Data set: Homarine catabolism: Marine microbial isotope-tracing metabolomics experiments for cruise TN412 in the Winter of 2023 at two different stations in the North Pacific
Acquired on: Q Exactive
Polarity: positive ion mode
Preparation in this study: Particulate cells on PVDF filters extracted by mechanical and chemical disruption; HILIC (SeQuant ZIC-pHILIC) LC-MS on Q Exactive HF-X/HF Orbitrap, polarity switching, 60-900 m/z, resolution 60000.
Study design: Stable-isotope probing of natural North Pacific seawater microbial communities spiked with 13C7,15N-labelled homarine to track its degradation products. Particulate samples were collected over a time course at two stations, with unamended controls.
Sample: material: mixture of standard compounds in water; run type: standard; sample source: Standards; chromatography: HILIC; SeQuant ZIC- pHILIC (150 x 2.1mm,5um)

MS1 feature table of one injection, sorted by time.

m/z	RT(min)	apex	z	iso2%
235.129	12.31	1.8e5	-	-
171.076	12.31	1.5e5	-	-
83.016	12.31	5.4e4	-	-
269.044	12.31	4.4e4	-	-
354.099	12.31	4.2e4	-	-
251.124	12.31	4.0e4	-	-
105.045	12.31	3.4e4	-	-
182.048	12.31	3.0e4	-	-
250.051	12.31	2.9e4	-	-
112.175	12.33	4.0e4	-	-
228.027	12.33	2.9e4	-	-
308.091	12.33	2.8e4	-	-
85.048	12.34	7.0e4	-	-
232.990	12.34	4.9e4	-	-
132.054	12.34	3.2e4	-	-
296.986	12.34	3.2e4	-	-
272.970	12.36	6.2e4	-	-
112.051	12.36	4.6e4	-	-
209.077	12.36	3.7e4	-	-
328.996	12.36	3.1e4	-	-
217.013	12.37	1.8e5	1	32
258.039	12.37	5.1e4	-	-
243.026	12.37	3.1e4	-	-
164.136	12.37	2.6e4	-	-
178.123	12.39	6.1e4	-	-
123.011	12.39	3.8e4	-	-
293.047	12.39	2.8e4	-	-
313.997	12.40	3.0e4	-	-
270.148	12.40	2.4e4	-	-
64.016	12.42	4.5e4	-	-
202.000	12.42	4.1e4	-	-
136.006	12.42	3.9e4	-	-
342.009	12.42	3.4e4	-	-
156.013	12.42	3.0e4	-	-
315.016	12.42	2.8e4	-	-
238.995	12.43	6.4e4	-	-
298.019	12.43	3.9e4	-	-
193.134	12.43	3.0e4	-	-
162.020	12.45	9.0e4	-	-
246.057	12.45	2.6e4	-	-
244.060	12.46	1.4e5	-	-
302.051	12.46	2.9e4	-	-
112.421	12.46	2.4e4	-	-
203.034	12.48	1.1e5	-	-
301.017	12.48	2.8e4	-	-
260.038	12.50	5.0e4	-	-
221.044	12.50	3.4e4	-	-
94.546	12.51	6.6e4	-	-
313.176	12.51	2.7e4	-	-
95.050	12.53	7.4e4	-	-
86.097	12.56	1.6e5	-	-
163.033	12.59	3.2e4	-	-
95.050	12.62	8.0e4	-	-
305.045	12.64	4.5e4	-	-
184.058	12.64	3.7e4	-	-
350.068	12.64	2.7e4	-	-
247.054	12.65	9.0e4	-	-
212.139	12.65	7.7e4	-	-
306.078	12.65	6.8e4	1	30
266.099	12.65	4.2e4	-	-
246.020	12.65	4.0e4	-	-
412.056	12.65	3.8e4	-	-
345.114	12.65	3.2e4	-	-
263.031	12.65	3.0e4	-	-
206.040	12.65	2.6e4	-	-
241.050	12.67	6.8e4	-	-
101.025	12.68	4.8e4	-	-
322.056	12.68	4.7e4	-	-
180.044	12.70	1.6e5	-	-
343.546	12.70	3.4e4	2	-
664.117	12.72	1.9e5	-	-
116.002	12.72	8.9e4	-	-
332.562	12.72	8.2e4	-	-
112.051	12.73	4.0e4	-	-
165.064	12.73	2.5e4	-	-
94.546	12.76	6.6e4	-	-
248.026	12.76	4.1e4	-	-
112.175	12.76	3.1e4	-	-
333.063	12.76	3.0e4	-	-
159.016	12.76	2.5e4	-	-
60.058	12.78	6.7e4	-	-
665.120	12.78	6.2e4	1	-
253.965	12.78	4.0e4	-	-
186.944	12.78	2.6e4	-	-
221.023	12.79	4.0e4	-	-
86.097	12.81	1.3e5	-	-
116.082	12.81	3.0e4	-	-
99.531	12.81	2.8e4	-	-
212.938	12.83	3.1e4	-	-
336.035	12.83	2.6e4	-	-
99.067	12.84	2.8e4	-	-
353.936	12.84	2.5e4	-	-
257.062	12.84	2.5e4	-	-
448.018	12.84	2.4e4	-	-
112.040	12.86	2.1e5	1	-
239.051	12.86	2.0e5	1	-
140.034	12.86	9.7e4	-	-
255.029	12.86	6.1e4	-	-
180.062	12.86	3.6e4	-	-
320.058	12.86	3.6e4	-	-
319.024	12.86	3.5e4	-	-
112.421	12.86	2.9e4	-	-
232.984	12.86	2.6e4	-	-
221.113	12.87	1.0e5	-	-
113.110	12.87	9.9e4	-	-
261.033	12.87	8.9e4	-	-
156.991	12.87	3.0e4	-	-
280.078	12.87	2.9e4	-	-
340.083	12.87	2.5e4	-	-
96.089	12.89	1.6e5	-	-
60.058	12.89	5.3e4	-	-
561.082	12.89	3.6e4	-	-
336.326	12.90	2.8e4	-	-
102.022	12.92	7.0e4	-	-
560.079	12.95	1.9e5	-	-
157.097	12.95	2.5e4	-	-
582.049	12.96	3.0e4	-	-
291.014	12.98	3.2e4	-	-
60.058	13.00	5.5e4	-	-
191.067	13.00	5.0e4	-	-
495.119	13.00	2.7e4	-	-
275.036	13.01	4.6e4	-	-
406.119	13.03	1.5e5	1	-
235.056	13.03	8.4e4	-	-
95.050	13.03	7.0e4	-	-
234.022	13.03	6.0e4	-	-
257.999	13.03	4.4e4	-	-
383.103	13.03	3.4e4	-	-
325.113	13.03	2.7e4	-	-
254.028	13.03	2.5e4	-	-
405.085	13.04	4.7e4	-	-
422.097	13.04	4.2e4	-	-
194.030	13.04	3.3e4	-	-
210.007	13.04	2.9e4	-	-
242.043	13.04	2.4e4	-	-
140.011	13.06	7.1e4	-	-
195.003	13.06	4.4e4	-	-
236.017	13.07	7.2e4	-	-
60.058	13.09	6.3e4	-	-
114.119	13.09	5.7e4	-	-
277.043	13.09	5.1e4	-	-
126.091	13.09	2.5e4	-	-
118.035	13.12	4.8e4	-	-
204.087	13.17	1.0e5	-	-
138.055	13.17	8.8e4	-	-
112.051	13.17	3.4e4	-	-
652.041	13.17	3.1e4	-	-
405.009	13.17	2.6e4	-	-
625.115	13.18	1.9e5	1	-
630.058	13.18	1.3e5	1	20
94.547	13.18	5.8e4	-	-
186.076	13.18	4.0e4	-	-
422.036	13.18	2.7e4	-	-
646.036	13.20	3.1e4	-	-
124.051	13.20	3.0e4	-	-
149.082	13.21	2.8e4	-	-
153.077	13.21	2.6e4	-	-
131.118	13.21	2.6e4	-	-
101.071	13.23	1.3e5	-	-
90.092	13.23	9.0e4	-	-
125.082	13.23	8.1e4	-	-
154.990	13.23	7.6e4	-	-
112.051	13.23	3.7e4	-	-
128.082	13.23	3.6e4	-	-
358.004	13.23	3.2e4	-	-
115.087	13.23	3.0e4	-	-
94.546	13.24	6.5e4	-	-
248.985	13.24	5.3e4	-	-
290.012	13.24	4.4e4	-	-
211.038	13.24	2.8e4	-	-
138.027	13.24	2.7e4	-	-
98.985	13.26	2.2e5	-	-
233.008	13.26	1.0e5	1	16
254.990	13.26	8.0e4	-	-
251.018	13.26	4.4e4	-	-
191.994	13.26	3.5e4	-	-
203.007	13.26	3.0e4	-	-
105.996	13.28	4.0e4	-	-
314.014	13.28	3.4e4	-	-
329.992	13.28	3.2e4	-	-
276.031	13.28	3.0e4	-	-
274.034	13.29	1.5e5	-	-
94.546	13.29	6.6e4	-	-
187.038	13.29	6.1e4	-	-
275.028	13.29	3.8e4	-	-
312.980	13.29	3.5e4	-	-
302.065	13.29	3.1e4	-	-
234.001	13.31	4.9e4	-	-
171.005	13.31	4.4e4	-	-
328.958	13.31	2.8e4	-	-
270.968	13.31	2.8e4	-	-
122.547	13.32	2.9e4	-	-
95.050	13.34	8.5e4	-	-
107.061	13.35	1.1e5	-	-
265.013	13.35	6.1e4	-	-
185.056	13.35	5.5e4	-	-
272.052	13.35	3.1e4	-	-
66.035	13.35	2.6e4	-	-
135.055	13.37	1.2e5	-	-
122.024	13.37	8.3e4	-	-
